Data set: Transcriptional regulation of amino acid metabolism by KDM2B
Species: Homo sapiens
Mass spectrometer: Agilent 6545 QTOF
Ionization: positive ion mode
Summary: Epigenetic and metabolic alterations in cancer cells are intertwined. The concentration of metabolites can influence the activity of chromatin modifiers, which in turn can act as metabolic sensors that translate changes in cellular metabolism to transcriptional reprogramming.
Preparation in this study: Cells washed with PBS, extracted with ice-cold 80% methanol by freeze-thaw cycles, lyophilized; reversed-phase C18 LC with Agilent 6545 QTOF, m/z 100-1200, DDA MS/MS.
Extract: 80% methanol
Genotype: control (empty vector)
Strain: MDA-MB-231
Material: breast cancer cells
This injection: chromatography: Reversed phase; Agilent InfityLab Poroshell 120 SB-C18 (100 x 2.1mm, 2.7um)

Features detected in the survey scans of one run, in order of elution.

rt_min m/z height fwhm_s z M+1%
17.98 134.0351 2.3e5 9 - -
17.98 169.0855 2.2e5 12 - -
17.98 162.0057 1.8e5 23 - -
17.98 255.2311 1.8e5 8 - -
17.99 943.8711 1.3e6 37 - -
17.99 136.9891 1.1e6 12 - -
17.99 1092.8835 3.5e5 19 - -
17.99 610.1830 3.4e5 9 - -
17.99 637.4667 2.7e5 7 - -
17.99 243.1948 2.2e5 6 - -
17.99 253.2881 2.1e5 9 - -
17.99 117.0909 2.1e5 11 - -
18.00 599.5233 6.3e5 25 - -
18.00 402.3822 4.6e5 38 - -
18.00 823.8097 4.4e5 49 - -
18.00 824.8112 4.1e5 13 - -
18.00 211.1798 2.6e5 43 - -
18.00 848.2691 2.5e5 12 - -
18.00 213.1956 2.1e5 6 - -
18.00 215.0396 1.9e5 4 - -
18.01 317.3035 5.6e5 47 - -
18.01 592.4954 4.3e5 18 - -
18.01 556.4434 4.2e5 17 - -
18.01 433.4426 4.2e5 11 - -
18.01 256.2263 3.8e5 8 - -
18.01 201.9792 2.4e5 6 - -
18.02 431.2076 1.5e6 4 - -
18.02 374.3051 8.2e5 4 - -
18.02 388.3666 3.9e5 16 - -
18.02 239.2365 3.7e5 5 - -
18.02 689.5731 2.2e5 7 - -
18.03 511.4720 1.5e6 44 - -
18.03 451.3943 1.1e6 58 - -
18.03 471.4781 6.8e5 33 - -
18.03 215.1821 5.4e5 43 - -
18.03 396.3999 5.0e5 5 - -
18.03 685.4344 3.9e5 25 - -
18.03 982.7965 3.7e5 31 - -
18.03 745.7079 3.0e5 24 - -
18.03 575.5383 2.9e5 35 - -
18.03 946.8704 2.4e5 7 - -
18.03 334.1848 2.3e5 9 - -
18.03 190.1796 1.8e5 13 - -
18.04 633.3858 9.0e5 39 - -
18.04 839.8394 8.9e5 66 - -
18.04 364.3420 4.4e5 5 - -
18.04 167.1539 3.2e5 58 - -
18.04 461.3616 2.9e5 31 - -
18.04 131.9748 2.8e5 10 - -
18.04 86.9527 2.0e5 6 - -
18.04 141.0906 2.0e5 10 - -
18.04 156.9523 1.8e5 6 - -
18.06 408.3667 5.7e5 5 - -
18.06 396.4076 4.8e5 9 - -
18.06 842.8499 4.8e5 50 - -
18.06 628.1926 2.7e5 3 - -
18.06 536.4506 2.5e5 21 - -
18.06 167.9823 2.3e5 19 - -
18.07 452.3939 1.3e6 5 - -
18.07 329.3223 1.2e6 86 - -
18.07 282.2784 9.6e5 5 - -
18.07 590.5575 4.5e5 41 - -
18.07 337.2217 4.3e5 40 - -
18.07 687.4337 4.0e5 49 - -
18.07 676.6766 3.9e5 3 - -
18.08 484.4620 9.2e5 67 - -
18.08 760.7719 7.3e5 9 1 62
18.08 602.5355 2.8e5 3 - -
18.08 297.1539 2.6e5 28 - -
18.08 933.7944 1.9e5 8 - -
18.09 628.4973 9.4e5 5 1 38
18.09 323.2056 3.9e5 8 - -
18.09 111.0804 3.2e5 4 - -
18.09 928.8352 2.9e5 27 - -
18.09 642.4800 2.4e5 11 - -
18.10 584.4704 1.2e6 7 - -
18.10 862.7523 1.1e6 48 - -
18.10 764.5732 1.0e6 57 1 71
18.10 205.9870 9.7e5 233 - -
18.10 682.4858 5.9e5 71 - -
18.10 512.4736 5.7e5 34 - -
18.10 574.5366 4.8e5 42 - -
18.10 201.0058 4.3e5 13 - -
18.10 645.5114 3.6e5 38 - -
18.10 1063.9168 2.4e5 16 - -
18.11 168.9796 1.1e6 80 - -
18.11 944.8731 8.8e5 47 - -
18.11 373.3651 8.7e5 13 - -
18.11 425.4181 8.6e5 45 - -
18.11 669.5330 4.2e5 39 - -
18.11 630.3891 3.6e5 12 - -
18.11 841.8448 2.8e5 27 - -
18.11 678.5393 2.8e5 7 - -
18.11 143.9586 2.7e5 19 - -
18.11 346.3203 2.2e5 8 - -
18.11 309.2893 1.8e5 14 - -
18.12 529.4668 1.2e6 45 - -
18.12 137.0624 1.1e6 6 - -
18.12 354.3359 6.6e5 4 1 37
18.12 466.4506 5.4e5 20 - -
